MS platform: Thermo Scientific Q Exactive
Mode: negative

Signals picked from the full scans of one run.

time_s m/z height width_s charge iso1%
142 608.475 1.4e6 4 - -
142 320.168 1.4e6 5 - -
143 301.217 3.1e7 5 1 23
143 305.248 1.8e7 6 1 22
143 287.611 5.2e6 6 2 34
143 315.232 9.4e5 5 - -
143 283.264 2.1e8 5 1 20
143 585.487 2.1e6 4 1 37
143 587.503 2.1e6 4 1 50
143 565.519 1.9e6 4 1 41
143 567.535 1.8e6 4 1 40
143 609.488 1.2e6 4 1 48
143 611.504 1.1e6 4 1 44
143 281.248 1.2e8 5 1 20
143 583.472 2.5e6 3 1 41
143 110.975 1.8e6 5 - -
143 343.284 1.4e6 4 - -
143 235.170 1.2e6 4 1 15
143 295.263 1.1e6 5 - -
144 153.981 1.4e6 11 - -
144 563.504 3.7e6 4 1 42
144 561.488 2.3e6 4 1 41
144 560.475 1.2e6 5 - -
144 269.248 7.0e6 6 1 18
144 282.153 3.3e6 5 1 18
144 126.905 1.0e6 16 - -
145 279.232 2.3e8 5 1 20
145 277.217 4.7e6 6 1 20
145 267.232 1.5e6 6 1 19
145 255.232 3.3e8 6 1 18
145 447.133 4.2e6 5 1 22
145 539.503 4.0e6 4 1 36
145 559.472 3.1e6 4 - -
145 537.488 2.2e6 4 1 48
145 280.137 1.4e6 5 - -
145 535.472 4.9e6 4 1 36
145 511.472 3.5e6 4 1 36
146 253.217 8.2e6 5 1 17
146 288.619 4.0e6 7 2 31
146 315.253 2.7e6 5 - -
146 283.413 1.0e6 2 - -
146 388.155 5.3e6 9 1 28
146 241.217 3.7e6 5 1 15
147 258.153 1.2e6 5 1 18
147 343.227 1.1e6 5 1 18
147 357.149 9.4e5 5 1 33
147 227.201 8.7e6 5 1 14
147 293.175 7.4e6 4 1 19
147 223.170 1.3e6 5 - -
147 348.177 1.1e6 7 - -
147 299.201 1.0e6 5 1 23
148 341.169 1.4e6 7 - -
148 195.139 1.1e6 5 - -
148 297.243 2.5e6 6 1 22
149 129.055 1.9e6 6 - -
149 213.186 1.1e6 5 1 15
149 242.122 4.7e6 5 - -
149 244.137 4.1e6 5 1 14
149 253.123 6.2e6 5 1 19
150 328.162 1.1e6 12 2 40
150 199.170 3.2e6 5 1 13
151 296.110 1.1e6 6 - -
151 240.106 9.2e5 5 1 14
152 269.212 1.4e6 6 1 17
152 296.616 3.6e6 8 2 28
153 695.311 2.5e6 7 1 38
153 299.259 1.1e6 8 - -
155 461.248 1.1e6 6 2 52
156 171.139 2.8e6 5 1 12
156 233.154 9.7e5 7 1 16
156 155.107 1.1e6 5 1 11
156 417.231 9.7e5 5 1 24
157 138.019 1.1e6 10 1 8
158 165.040 6.5e6 7 1 4
158 149.009 1.0e6 8 - -
158 271.227 9.6e5 5 1 21
159 157.123 9.3e6 5 1 10
159 343.170 8.8e6 5 1 26
159 205.159 7.3e6 5 1 16
160 202.090 5.5e6 5 1 11
160 329.154 1.4e6 6 1 26
160 555.272 1.0e7 8 1 31
160 486.123 3.3e6 5 1 27
160 531.272 1.0e6 9 - -
161 313.078 7.3e6 6 - -
161 314.077 1.5e6 5 - -
161 119.017 1.1e6 31 - -
161 91.022 1.1e6 5 1 9
161 315.075 9.8e5 6 - -
161 381.192 1.2e6 5 1 21
162 80.916 6.3e6 8 - -
162 78.918 5.6e6 8 - -
162 512.267 4.3e6 7 1 29
162 416.021 3.1e6 5 1 10
162 211.134 1.4e6 5 1 14
162 509.288 1.3e6 7 1 48
162 437.240 1.1e6 6 - -
162 161.009 1.1e6 14 - -
163 189.004 5.4e6 13 1 8
163 143.107 2.6e6 6 - -
163 268.930 2.3e6 9 1 8
164 417.321 1.7e8 7 1 26
164 434.265 1.6e7 6 1 25
164 507.271 7.0e6 5 1 27
164 403.305 3.4e6 7 - -
164 417.592 1.4e6 7 1 20
164 437.289 9.0e5 5 - -
164 117.019 2.2e6 8 - -
164 454.170 1.5e6 5 1 18
164 417.049 1.3e6 7 1 25
164 374.244 1.3e7 6 1 24
164 223.028 6.5e6 6 1 4
164 437.226 4.8e6 5 - -
164 240.058 1.8e6 6 1 10
164 89.024 1.2e6 15 - -
164 420.296 9.5e5 6 1 20
164 239.059 1.4e7 6 1 3
164 439.224 4.6e6 6 1 25
164 248.997 3.9e6 12 - -
165 110.975 4.3e6 7 - -
165 101.024 4.2e6 11 - -
165 393.277 2.5e6 5 - -
165 417.600 1.1e6 4 - -
165 126.905 1.9e6 6 - -
165 80.916 2.1e7 6 - -
165 216.981 6.7e6 5 1 7
165 248.023 6.3e6 7 1 9
165 389.045 3.5e6 7 - -
165 413.290 1.4e6 6 1 29
166 389.290 4.6e8 6 1 23
166 78.918 1.8e7 4 - -
166 365.246 4.2e6 5 - -
166 409.195 4.1e6 6 1 21
166 438.229 1.1e6 6 - -
166 231.992 1.1e6 5 - -
166 389.535 3.7e6 6 1 24
166 389.038 2.4e6 5 1 32
166 389.053 2.1e6 4 1 23
166 296.616 2.9e6 6 2 35
166 367.243 1.3e6 6 1 27
167 375.275 4.2e6 8 1 20
167 126.905 2.0e6 7 - -
167 95.952 1.2e6 6 - -
167 366.250 9.5e5 5 - -
168 431.300 3.7e6 6 1 24
168 361.259 1.3e7 6 1 21
168 297.047 1.5e6 6 - -
168 119.017 1.5e6 7 - -
168 389.543 2.0e6 6 - -
168 121.029 5.2e6 13 - -
169 329.190 1.2e6 5 1 16
169 473.217 1.4e7 5 1 30
170 263.628 4.7e6 6 2 29
170 528.262 1.8e6 5 1 29
170 433.316 1.5e6 5 1 22
170 488.247 1.3e6 5 1 30
171 155.001 1.2e6 77 - -
171 445.199 1.2e6 5 1 43
172 158.061 2.1e6 14 - -
172 445.186 1.8e6 5 1 24
173 94.980 1.7e6 30 - -
173 87.008 4.4e6 8 1 4
173 225.062 2.1e6 5 1 6
174 512.268 1.5e7 5 1 29
174 165.040 3.4e6 5 1 4
174 514.283 5.8e7 5 1 30
174 115.076 1.4e6 6 - -
176 144.045 6.9e6 4 1 10
176 463.327 1.7e6 4 1 29
177 410.200 2.6e6 5 1 23
178 134.894 2.1e6 3 - -
178 192.066 1.0e6 6 1 11
180 365.246 3.3e6 6 1 22
180 393.277 1.4e6 6 1 23
180 242.176 1.2e6 4 1 14
180 330.134 1.9e6 4 2 29
181 580.361 2.4e6 5 - -
181 579.349 2.2e6 5 - -
181 174.056 1.0e6 5 1 13
182 602.345 1.9e7 4 1 33
182 554.345 1.7e7 5 1 30
182 582.377 8.6e6 5 1 31
182 619.288 7.9e6 5 1 34
182 500.278 7.6e6 5 1 27
182 578.345 7.5e6 4 - -
182 524.278 5.0e6 5 1 31
182 626.345 4.4e6 4 1 34
182 599.319 1.9e6 5 1 36
182 476.277 1.4e6 5 1 29
182 578.301 1.5e7 6 1 32
182 530.301 1.4e7 6 1 24
182 558.333 7.4e6 6 1 27
182 554.301 6.1e6 6 1 31
182 602.303 3.8e6 6 1 31
182 452.278 2.8e6 5 1 25
182 480.309 2.1e6 6 1 25
182 556.318 1.8e6 6 1 33
182 568.267 1.6e6 5 1 35
182 172.040 1.5e6 8 1 11
182 544.267 1.1e6 5 - -
